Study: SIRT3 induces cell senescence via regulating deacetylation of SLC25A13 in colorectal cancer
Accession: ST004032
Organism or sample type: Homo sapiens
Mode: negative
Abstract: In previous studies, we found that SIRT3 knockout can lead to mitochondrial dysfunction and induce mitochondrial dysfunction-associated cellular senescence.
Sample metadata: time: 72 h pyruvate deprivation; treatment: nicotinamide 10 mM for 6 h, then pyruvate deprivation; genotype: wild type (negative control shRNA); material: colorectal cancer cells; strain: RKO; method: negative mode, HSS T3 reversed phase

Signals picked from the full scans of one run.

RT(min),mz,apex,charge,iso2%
8.19,399.1503,3.6e5,-,-
8.19,386.1191,3.2e5,-,-
8.19,190.0163,3.2e5,-,-
8.19,336.0494,3.0e5,-,-
8.19,200.0550,2.9e5,-,-
8.19,342.0935,2.7e5,-,-
8.19,294.0740,2.6e5,-,-
8.19,260.0764,2.5e5,-,-
8.19,205.0340,2.4e5,-,-
8.19,185.0552,2.3e5,-,-
8.19,155.0331,1.8e5,-,-
8.19,108.0436,1.6e5,-,-
8.20,82.9522,1.8e6,-,-
8.20,180.0649,1.7e6,-,-
8.20,481.1050,1.6e6,-,-
8.20,293.1131,1.4e6,-,-
8.20,196.0599,1.4e6,-,-
8.20,382.0990,1.3e6,-,-
8.20,289.1392,1.3e6,-,-
8.20,474.0712,1.0e6,-,-
8.20,232.0578,9.9e5,-,-
8.20,447.2079,8.5e5,-,-
8.20,217.1179,7.3e5,-,-
8.20,330.0931,6.9e5,-,-
8.20,308.9928,6.6e5,-,-
8.20,351.0038,6.3e5,-,-
8.20,310.0010,6.2e5,-,-
8.20,84.9493,6.0e5,-,-
8.20,216.0499,5.8e5,-,-
8.20,349.1060,5.4e5,-,-
8.20,365.0738,4.7e5,-,-
8.20,333.1291,4.3e5,-,-
8.20,147.0433,4.1e5,-,-
8.20,354.9981,3.9e5,-,-
8.20,244.1288,3.8e5,-,-
8.20,198.0756,3.6e5,-,-
8.20,331.0773,2.5e5,-,-
8.20,371.1921,1.9e5,-,-
8.20,173.0439,1.6e5,-,-
8.22,249.0616,1.8e6,-,-
8.22,344.1448,1.7e6,-,-
8.22,125.0337,1.6e6,-,-
8.22,326.1232,9.8e5,-,-
8.22,372.1397,9.0e5,-,-
8.22,303.1549,8.4e5,-,-
8.22,202.0705,8.3e5,-,-
8.22,327.0837,7.9e5,-,-
8.22,236.0914,7.1e5,-,-
8.22,342.1656,6.2e5,-,-
8.22,356.1813,5.1e5,-,-
8.22,258.1447,4.6e5,-,-
8.22,334.1398,4.3e5,-,-
8.22,226.0706,4.1e5,-,-
8.22,230.0657,4.0e5,-,-
8.22,473.1330,3.8e5,-,-
8.22,401.1659,3.6e5,-,-
8.22,206.0808,3.4e5,-,-
8.22,338.1095,2.7e5,-,-
8.22,158.0441,2.5e5,-,-
8.22,328.1865,2.2e5,-,-
8.22,171.0394,2.1e5,-,-
8.22,127.0381,1.9e5,-,-
8.22,308.1086,1.9e5,-,-
8.24,84.0072,1.9e6,-,-
8.24,221.0917,1.6e6,-,-
8.24,314.1345,1.3e6,-,-
8.24,187.1071,9.8e5,-,-
8.24,583.1915,9.3e5,-,-
8.24,434.2125,8.0e5,-,-
8.24,231.1336,7.9e5,-,-
8.24,342.1292,7.1e5,-,-
8.24,201.1228,6.6e5,-,-
8.24,86.0229,6.5e5,-,-
8.24,152.0447,4.6e5,-,-
8.24,505.1063,4.5e5,-,-
8.24,409.0044,3.8e5,-,-
8.24,132.0283,3.5e5,-,-
8.24,139.0131,3.3e5,-,-
8.24,355.1608,3.2e5,-,-
8.24,218.0657,3.0e5,-,-
8.24,548.1266,2.8e5,-,-
8.24,256.0817,2.6e5,-,-
8.24,336.0939,2.0e5,-,-
8.24,226.0455,1.7e5,-,-
8.25,88.0021,2.0e6,-,-
8.25,100.0021,1.9e6,-,-
8.25,141.0287,1.0e6,-,-
8.25,114.0178,9.9e5,-,-
8.25,113.0337,8.1e5,-,-
8.25,112.0021,3.7e5,-,-
8.25,85.0276,3.7e5,-,-
8.25,169.0237,2.8e5,-,-
8.25,126.0178,2.5e5,-,-
8.25,115.0130,2.5e5,-,-
8.25,143.0443,2.4e5,-,-
8.25,91.0280,2.2e5,-,-
8.25,204.0320,2.0e5,-,-
8.25,404.1115,2.0e5,-,-
8.25,114.0541,2.0e5,-,-
8.25,156.0396,1.8e5,-,-
